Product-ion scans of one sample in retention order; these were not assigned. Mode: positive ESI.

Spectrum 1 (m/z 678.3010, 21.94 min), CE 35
1. 197.248 9
2. 205.118 7
3. 213.028 12
4. 215.110 40
5. 231.096 24
6. 233.162 97
7. 248.946 68
8. 251.102 19
9. 323.211 12
10. 341.286 9
11. 377.232 13
12. 410.930 19
13. 412.068 8
14. 419.264 19
15. 426.959 16
16. 445.058 22
17. 463.124 100
18. 480.537 8
19. 481.208 28
20. 498.575 6
21. 659.962 6
22. 660.592 7

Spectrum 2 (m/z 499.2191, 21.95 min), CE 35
1. 159.020 8
2. 187.134 22
3. 203.002 7
4. 205.107 39
5. 213.047 7
6. 222.999 8
7. 233.073 54
8. 248.946 9
9. 251.052 100
10. 304.961 15
11. 307.230 21
12. 337.253 18
13. 370.249 23
14. 377.335 7
15. 389.340 16
16. 426.924 8
17. 437.033 35
18. 453.135 48
19. 463.024 40
20. 481.185 48
21. 484.573 10
22. 490.724 10

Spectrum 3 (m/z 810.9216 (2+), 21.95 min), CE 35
1. 308.263 4
2. 666.032 20
3. 679.835 43
4. 680.458 48
5. 722.676 23
6. 727.697 10
7. 736.316 100
8. 736.974 95
9. 788.067 29
10. 788.896 5
11. 792.852 6
12. 793.606 7
13. 801.613 6
14. 994.448 7
15. 1065.490 14
16. 1066.524 6
17. 1164.508 23
18. 1165.553 16
19. 1166.552 5
20. 1221.396 9
21. 1222.502 9
22. 1358.459 4

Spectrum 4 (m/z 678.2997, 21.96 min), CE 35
1. 197.192 6
2. 205.159 17
3. 213.017 7
4. 215.153 14
5. 231.077 20
6. 233.239 72
7. 249.056 29
8. 251.145 26
9. 323.222 11
10. 341.244 7
11. 359.307 6
12. 377.174 11
13. 392.946 10
14. 409.036 6
15. 417.241 6
16. 419.158 30
17. 427.105 10
18. 445.147 28
19. 463.113 100
20. 480.518 10
21. 481.194 36
22. 660.278 6

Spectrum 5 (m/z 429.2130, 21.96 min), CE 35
1. 165.162 13
2. 176.085 13
3. 201.147 24
4. 239.170 22
5. 249.210 47
6. 251.220 10
7. 267.154 41
8. 297.295 10
9. 323.029 27
10. 357.018 12
11. 367.272 12
12. 373.235 14
13. 381.883 18
14. 383.051 10
15. 393.186 18
16. 401.037 57
17. 402.857 36
18. 411.128 100
19. 412.457 14
20. 414.070 26
21. 414.920 30
22. 420.277 99

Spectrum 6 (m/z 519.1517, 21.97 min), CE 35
1. 275.791 12
2. 320.225 13
3. 357.225 20
4. 360.206 9
5. 405.315 10
6. 427.900 15
7. 438.359 21
8. 439.237 24
9. 453.747 21
10. 455.429 21
11. 460.329 14
12. 465.312 9
13. 466.729 15
14. 472.911 11
15. 473.939 10
16. 474.970 22
17. 483.144 27
18. 487.140 13
19. 500.929 100
20. 501.574 21
21. 503.185 11
22. 510.024 56

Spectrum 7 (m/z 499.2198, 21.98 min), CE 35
1. 163.142 12
2. 187.209 27
3. 205.140 21
4. 215.072 9
5. 231.039 13
6. 233.155 49
7. 251.044 98
8. 291.015 7
9. 305.205 6
10. 315.212 6
11. 319.794 16
12. 337.294 10
13. 377.209 9
14. 401.164 6
15. 437.144 85
16. 445.069 18
17. 453.132 15
18. 456.389 8
19. 463.264 31
20. 476.889 6
21. 481.025 100
22. 482.869 11

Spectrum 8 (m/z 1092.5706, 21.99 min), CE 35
1. 1014.570 3
2. 1032.425 100
3. 1074.472 10

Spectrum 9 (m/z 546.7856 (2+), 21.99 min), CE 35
1. 255.314 38
2. 298.451 34
3. 381.306 93
4. 385.342 75
5. 404.969 52
6. 414.754 48
7. 435.257 31
8. 455.504 31
9. 472.283 40
10. 475.004 54
11. 497.930 84
12. 514.172 54
13. 525.133 36
14. 528.217 52
15. 529.359 79
16. 533.317 100
17. 534.273 89
18. 535.067 49
19. 583.071 35
20. 736.698 86
21. 737.482 32
22. 809.410 35

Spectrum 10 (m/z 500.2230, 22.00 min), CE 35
1. 187.912 4
2. 206.125 10
3. 234.181 10
4. 251.239 5
5. 252.213 7
6. 285.326 6
7. 291.297 5
8. 307.945 4
9. 324.350 4
10. 331.246 8
11. 338.340 4
12. 350.066 5
13. 386.327 6
14. 419.233 12
15. 435.943 7
16. 454.089 8
17. 456.237 19
18. 464.296 12
19. 469.567 19
20. 472.393 4
21. 477.920 7
22. 482.276 100

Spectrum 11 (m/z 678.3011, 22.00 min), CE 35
1. 205.172 24
2. 213.114 7
3. 215.133 9
4. 230.851 15
5. 233.214 64
6. 249.150 9
7. 251.035 49
8. 295.151 6
9. 323.381 7
10. 341.180 13
11. 359.222 7
12. 377.227 15
13. 401.172 7
14. 417.156 6
15. 419.144 42
16. 427.133 9
17. 435.194 7
18. 437.196 9
19. 444.461 6
20. 445.264 28
21. 463.099 100
22. 481.047 66

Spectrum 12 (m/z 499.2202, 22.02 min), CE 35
1. 187.193 34
2. 231.204 37
3. 233.130 59
4. 249.053 26
5. 250.990 85
6. 267.076 23
7. 277.198 42
8. 279.330 27
9. 309.952 39
10. 319.236 36
11. 386.430 30
12. 428.034 61
13. 437.120 94
14. 445.773 65
15. 453.306 42
16. 467.178 27
17. 471.044 50
18. 474.738 39
19. 480.666 22
20. 481.283 100
21. 482.231 86
22. 490.708 21

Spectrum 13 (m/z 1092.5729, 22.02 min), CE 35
1. 414.429 2
2. 1032.504 100
3. 1074.576 9

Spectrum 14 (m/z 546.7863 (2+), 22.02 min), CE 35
1. 187.479 12
2. 255.238 77
3. 294.093 15
4. 294.922 21
5. 308.439 13
6. 335.520 14
7. 381.147 12
8. 385.183 100
9. 414.597 15
10. 432.235 14
11. 435.244 58
12. 443.148 12
13. 497.998 28
14. 509.678 16
15. 514.278 42
16. 528.269 30
17. 529.291 33
18. 533.382 25
19. 534.728 42
20. 626.367 13
21. 643.259 16
22. 679.812 22

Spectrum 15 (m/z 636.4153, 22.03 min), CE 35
1. 435.263 3
2. 547.273 10
3. 576.383 100
4. 618.386 5

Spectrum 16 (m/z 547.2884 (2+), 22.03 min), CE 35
1. 255.227 92
2. 273.287 23
3. 295.212 4
4. 296.365 3
5. 299.361 3
6. 355.065 3
7. 367.306 7
8. 384.253 4
9. 385.367 28
10. 435.199 100
11. 451.593 3
12. 466.154 4
13. 497.599 6
14. 504.535 4
15. 515.481 3
16. 528.690 3
17. 529.589 7
18. 533.537 5
19. 535.416 5
20. 536.197 7
21. 682.425 4
22. 700.038 3

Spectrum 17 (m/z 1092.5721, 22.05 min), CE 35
1. 414.441 2
2. 1032.465 100
3. 1074.440 9

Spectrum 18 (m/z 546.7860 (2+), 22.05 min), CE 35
1. 255.232 100
2. 273.009 21
3. 294.085 25
4. 336.063 29
5. 385.242 41
6. 432.198 25
7. 435.282 38
8. 472.186 27
9. 498.241 39
10. 509.790 26
11. 514.377 45
12. 519.443 34
13. 524.808 22
14. 528.252 31
15. 529.140 31
16. 533.344 20
17. 534.292 50
18. 535.020 22
19. 583.175 47
20. 642.367 33
21. 736.874 47
22. 744.805 42

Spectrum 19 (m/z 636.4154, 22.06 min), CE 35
1. 435.254 3
2. 547.181 10
3. 576.388 100
4. 618.402 5

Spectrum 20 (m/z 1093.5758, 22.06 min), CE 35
1. 1015.663 2
2. 1033.378 100
3. 1075.582 8

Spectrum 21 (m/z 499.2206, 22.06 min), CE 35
1. 159.041 22
2. 205.128 93
3. 233.191 74
4. 251.232 100
5. 254.912 18
6. 305.288 20
7. 319.116 22
8. 321.153 18
9. 337.349 34
10. 352.424 19
11. 367.135 32
12. 400.228 33
13. 404.161 26
14. 412.249 19
15. 437.403 26
16. 438.999 25
17. 455.069 19
18. 457.198 45
19. 463.278 62
20. 481.208 55
21. 482.186 19
22. 482.857 32

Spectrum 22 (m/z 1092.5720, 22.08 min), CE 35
1. 1032.436 100
2. 1074.483 8

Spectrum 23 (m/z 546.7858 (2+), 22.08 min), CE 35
1. 255.277 35
2. 336.130 28
3. 354.311 20
4. 405.064 31
5. 435.249 24
6. 472.165 34
7. 489.565 21
8. 497.909 76
9. 519.301 31
10. 524.771 27
11. 529.163 31
12. 533.503 100
13. 534.425 33
14. 535.096 42
15. 571.279 39
16. 582.885 32
17. 625.302 30
18. 642.258 50
19. 643.309 35
20. 736.644 52
21. 808.304 43
22. 828.359 24

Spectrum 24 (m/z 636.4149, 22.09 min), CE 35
1. 435.264 3
2. 547.292 10
3. 576.429 100
4. 618.354 4

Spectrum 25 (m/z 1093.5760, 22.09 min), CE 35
1. 1015.528 3
2. 1032.739 12
3. 1033.472 100
4. 1075.589 9

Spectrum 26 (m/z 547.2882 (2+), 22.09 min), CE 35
1. 255.300 83
2. 273.284 21
3. 355.024 34
4. 385.287 30
5. 404.678 38
6. 435.225 77
7. 451.334 25
8. 455.265 19
9. 473.311 16
10. 497.993 34
11. 498.856 46
12. 525.200 21
13. 529.144 44
14. 530.240 17
15. 533.343 38
16. 534.110 19
17. 535.245 100
18. 536.782 21
19. 583.551 54
20. 612.248 21
21. 643.382 45
22. 737.587 42

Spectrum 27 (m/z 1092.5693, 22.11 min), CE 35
1. 1032.420 100
2. 1074.515 8

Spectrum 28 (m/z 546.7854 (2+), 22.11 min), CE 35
1. 294.094 15
2. 336.196 34
3. 354.089 45
4. 404.785 26
5. 455.414 19
6. 472.080 40
7. 473.127 21
8. 474.730 16
9. 497.964 100
10. 524.948 34
11. 528.071 18
12. 533.399 99
13. 534.704 43
14. 571.308 35
15. 572.292 19
16. 582.862 36
17. 583.820 20
18. 642.333 39
19. 680.450 17
20. 736.634 80
21. 737.465 31
22. 808.461 27

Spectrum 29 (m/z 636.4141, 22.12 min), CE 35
1. 435.159 3
2. 547.255 9
3. 576.406 100
4. 618.451 4

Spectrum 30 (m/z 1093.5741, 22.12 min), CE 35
1. 1004.433 2
2. 1032.643 16
3. 1033.450 100
4. 1074.898 2
5. 1075.527 9

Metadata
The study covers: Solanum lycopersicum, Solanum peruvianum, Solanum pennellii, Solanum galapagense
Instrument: LTQ-FT (Thermo Fisher Scientific)
This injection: organism: Solanum habrochaites; tissue: fruit; cultivar: LA1777
Title: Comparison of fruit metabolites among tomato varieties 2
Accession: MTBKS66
